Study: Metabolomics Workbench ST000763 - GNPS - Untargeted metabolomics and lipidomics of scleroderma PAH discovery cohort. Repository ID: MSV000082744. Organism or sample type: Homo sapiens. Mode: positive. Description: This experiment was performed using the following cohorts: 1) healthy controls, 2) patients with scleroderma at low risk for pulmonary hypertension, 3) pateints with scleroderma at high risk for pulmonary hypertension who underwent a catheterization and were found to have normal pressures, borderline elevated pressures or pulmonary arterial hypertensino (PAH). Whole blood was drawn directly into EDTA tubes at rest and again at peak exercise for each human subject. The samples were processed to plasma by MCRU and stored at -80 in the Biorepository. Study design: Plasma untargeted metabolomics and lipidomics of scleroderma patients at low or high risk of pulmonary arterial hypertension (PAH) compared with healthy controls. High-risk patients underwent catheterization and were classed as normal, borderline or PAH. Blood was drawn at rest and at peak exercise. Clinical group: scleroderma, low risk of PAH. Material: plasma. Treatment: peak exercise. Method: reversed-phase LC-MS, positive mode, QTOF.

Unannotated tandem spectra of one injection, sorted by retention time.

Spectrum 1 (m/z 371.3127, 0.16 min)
strong (>30%): 59.0640 129.0531 88.1122
medium (5-30%): 354.2054 111.0428 102.1299 312.1548 284.1616 354.3728 147.0642 284.2115 89.1143 102.0890 251.0477 284.1968 229.1017 228.1712 330.1467 71.0881 270.1851 259.1981 241.1784

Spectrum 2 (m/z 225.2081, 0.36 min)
strong (>30%): 104.9929 102.1289
medium (5-30%): 82.9459 112.8961 88.1124 225.2110 165.0127 104.9511 164.9436 150.0239 183.0819 135.0017 141.0641 137.0656 197.1002 164.9785 183.1154 166.0451 165.0220 164.9999
weak (<5%): 165.0584 165.0866

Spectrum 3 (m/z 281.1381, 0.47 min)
strong (>30%): 135.0802 281.1357 107.0858
medium (5-30%): 69.0351 147.0647 91.0553 129.0556 119.0852 133.0653 105.0710
weak (<5%): 83.0504 85.0295 111.0439 99.0435 57.0351 79.0562 61.0311 81.0367 263.1271 239.1507 87.0454 65.0395

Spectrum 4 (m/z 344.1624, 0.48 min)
strong (>30%): 327.0782 88.1138 344.1626 327.0059
medium (5-30%): 303.1187 98.9851 251.0006 174.9905 215.0272 309.2070
weak (<5%): 251.0471 327.2025 327.1779 295.1370 267.1812 102.1312 233.0385 153.0688 152.0615 135.0813 291.1927 100.1129

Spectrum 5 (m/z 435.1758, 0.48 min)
strong (>30%): 435.1734
medium (5-30%): 394.0527 352.1968 200.0541
weak (<5%): 390.1958 399.2020 106.0709 347.1330 270.9386 417.2578 391.2873 373.0969 348.1166 128.9547 168.0984 375.0419 348.1078 348.1383 315.1408 272.9099 121.0631 89.1167

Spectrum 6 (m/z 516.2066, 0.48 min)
strong (>30%): 219.1733 516.2079
medium (5-30%): 499.3592 401.2178 410.1673 129.1029
weak (<5%): 130.1601 303.1165 415.2527 203.1379 401.2055 173.1562 499.2122 481.2567 499.3352 177.1075 89.0575 133.0879 129.1256 217.1851 130.1065 499.3444

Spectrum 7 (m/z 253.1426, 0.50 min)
strong (>30%): 135.0808 253.1457 107.0868 119.0847
medium (5-30%): 133.0661 91.0571 105.0703 236.1732 71.0504 211.1687 235.1323 103.0529
weak (<5%): 211.1145 151.0731 126.0728 235.1785 127.0872 58.0718 193.1137 79.0538 168.0390 65.0423

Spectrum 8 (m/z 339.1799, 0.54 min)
strong (>30%): 339.1783 158.9954 147.0638 135.0820 219.0164
medium (5-30%): 102.1290 98.9759 256.1258 129.0549 256.9574 278.9481 133.0644 171.0233 69.0369 205.1036 119.0833 256.9674 88.1156 322.2294 61.0304 210.1592 127.0871

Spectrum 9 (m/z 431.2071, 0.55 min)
strong (>30%): 297.1324 133.0650
medium (5-30%): 279.1217 129.0548 88.1125 151.0766 414.1638
weak (<5%): 123.1112 105.0721 135.0819 413.2337 102.1262 395.2970 119.0880 115.0514 107.0873 414.1839 413.2021 387.1344 105.0790 177.0972

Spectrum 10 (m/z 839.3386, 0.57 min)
strong (>30%): 453.1668
medium (5-30%): 425.1357 839.3380

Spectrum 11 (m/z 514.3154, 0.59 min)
strong (>30%): 514.3141
medium (5-30%): 100.1134 415.2108 119.0858
weak (<5%): 281.1385 83.0873 135.0805 512.6772 454.1602 55.0579 295.1193

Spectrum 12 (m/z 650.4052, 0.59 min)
strong (>30%): 650.4006 219.1739 415.2100
medium (5-30%): 432.2384 437.1967 119.0865 236.1386
weak (<5%): 438.2020 135.0804 235.1891 281.1386 387.1892 236.1974 236.1715 234.1852 563.4056 203.1427 267.1260 417.2309 454.1676 281.1149 453.1725

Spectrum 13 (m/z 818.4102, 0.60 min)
strong (>30%): 415.2110 432.2372
medium (5-30%): 818.4075 387.1794 404.2049 119.0859 281.1373
weak (<5%): 135.0807 295.1184 267.1222 397.2005 105.0709

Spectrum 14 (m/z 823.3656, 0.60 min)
strong (>30%): 437.1924 823.3605
medium (5-30%): 409.1605

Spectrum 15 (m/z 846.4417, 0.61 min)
strong (>30%): 415.2089 432.2354
medium (5-30%): 846.4359 281.1375 119.0854 135.0802 397.2000 295.1172
weak (<5%): 413.8913 147.0648 430.8629 133.0645 277.1055

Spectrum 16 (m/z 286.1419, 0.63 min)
strong (>30%): 286.1416 201.0534
medium (5-30%): 135.0424 115.0530 171.0447 143.0485
weak (<5%): 209.1146 251.2001 251.1342 256.2648 173.0585 269.1301 159.0433 269.1793 151.1000 269.2081 133.0971 209.1550 117.0745 86.0934 81.0650 112.0795

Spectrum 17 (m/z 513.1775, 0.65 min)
strong (>30%): 513.1799
medium (5-30%): 453.1580 99.0929
weak (<5%): 124.9918 259.0642 185.0112 379.1022 233.0486 319.0860 277.0747 215.0356 229.0548 58.0680 98.9759 289.0754 247.0670 275.0566 511.5516 217.0554 119.0864

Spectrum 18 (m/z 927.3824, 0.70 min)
strong (>30%): 513.1783 927.3767
medium (5-30%): 867.3590 453.1574
weak (<5%): 379.1046

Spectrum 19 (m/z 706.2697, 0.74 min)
strong (>30%): 706.2684 275.0391
medium (5-30%): 415.2100 292.0652 290.2696 291.2714 158.9770 119.0856
weak (<5%): 292.2733 437.1906 438.1962 281.1398 292.2171 432.2339 129.0704 417.2147 135.0795 397.1985

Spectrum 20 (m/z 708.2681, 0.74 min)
strong (>30%): 708.2639 277.0340
medium (5-30%): 437.1906 438.1917 415.2096 119.0859 160.9731 294.0614 275.0411
weak (<5%): 276.0452 416.2191 417.2188 135.0801 648.1890 294.2110 281.1381 294.1671 294.1397 293.2036 159.9761 432.2338 453.1893

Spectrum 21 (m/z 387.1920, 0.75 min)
strong (>30%): 387.1949 331.1314 175.0157
medium (5-30%): 370.1880 314.1228 275.0678 231.0782
weak (<5%): 313.1197 83.0507 227.0470 105.0700 173.1305 369.1942 71.0504 101.0605 133.0666

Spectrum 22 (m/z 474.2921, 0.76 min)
strong (>30%): 415.2110 59.0635 119.0865 88.1137
medium (5-30%): 457.2219 135.0822 60.0841 281.1393 60.0673 429.2285
weak (<5%): 472.7639 295.1154 129.0554 147.0681

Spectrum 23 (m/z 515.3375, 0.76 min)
strong (>30%): 100.1133 416.2133 101.1128 119.0864 415.2088
medium (5-30%): 473.1472 120.0895 455.1595 409.1761 135.0818 83.0882 101.0723 282.1431 281.1406
weak (<5%): 136.0826 453.1583 320.0927 59.0636

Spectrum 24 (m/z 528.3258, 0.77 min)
strong (>30%): 528.3293 468.1342 415.2102
medium (5-30%): 119.0868 100.1125 429.2248 394.0763 334.0620 511.3877 260.0063
weak (<5%): 135.0805 114.0929 248.0236 274.0418 511.2177 304.0484 290.0325 493.3875 281.1427 457.3405 260.0243 206.0104

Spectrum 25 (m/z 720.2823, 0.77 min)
strong (>30%): 306.0811 720.2833 275.0387
medium (5-30%): 158.9770
weak (<5%): 437.1971

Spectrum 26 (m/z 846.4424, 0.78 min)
strong (>30%): 415.2104
medium (5-30%): 432.2375 846.4399 119.0863 281.1389
weak (<5%): 135.0811 397.2020 295.1181 413.8920

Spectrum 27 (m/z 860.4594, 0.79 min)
strong (>30%): 429.2262 446.2532
medium (5-30%): 860.4526 415.2101 119.0863 432.2366
weak (<5%): 133.1016 281.1383 295.1545 437.1958 135.0809 149.0967 411.1806

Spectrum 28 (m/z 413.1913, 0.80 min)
strong (>30%): 133.0645 413.1956 279.1245 263.1288
medium (5-30%): 129.0563 396.3024 395.1839 111.0449 151.0745 105.0713
weak (<5%): 107.0882 119.0845 88.1141 396.3235 203.1138 199.1127 135.0800 395.2092 301.1421 261.1059 81.0380 69.0369

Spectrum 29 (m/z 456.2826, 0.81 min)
strong (>30%): 456.2867 88.1133
medium (5-30%): 439.3299
weak (<5%): 403.3254 421.3424 439.2589 385.3061 375.3223 133.0851 59.0626 439.3523 88.0797 119.0855

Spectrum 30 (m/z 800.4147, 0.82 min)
strong (>30%): 415.2112 369.1821 386.2085
medium (5-30%): 432.2386 800.4081 313.1201 119.0855 281.1387
weak (<5%): 135.0807 783.3904 397.1961 295.1180
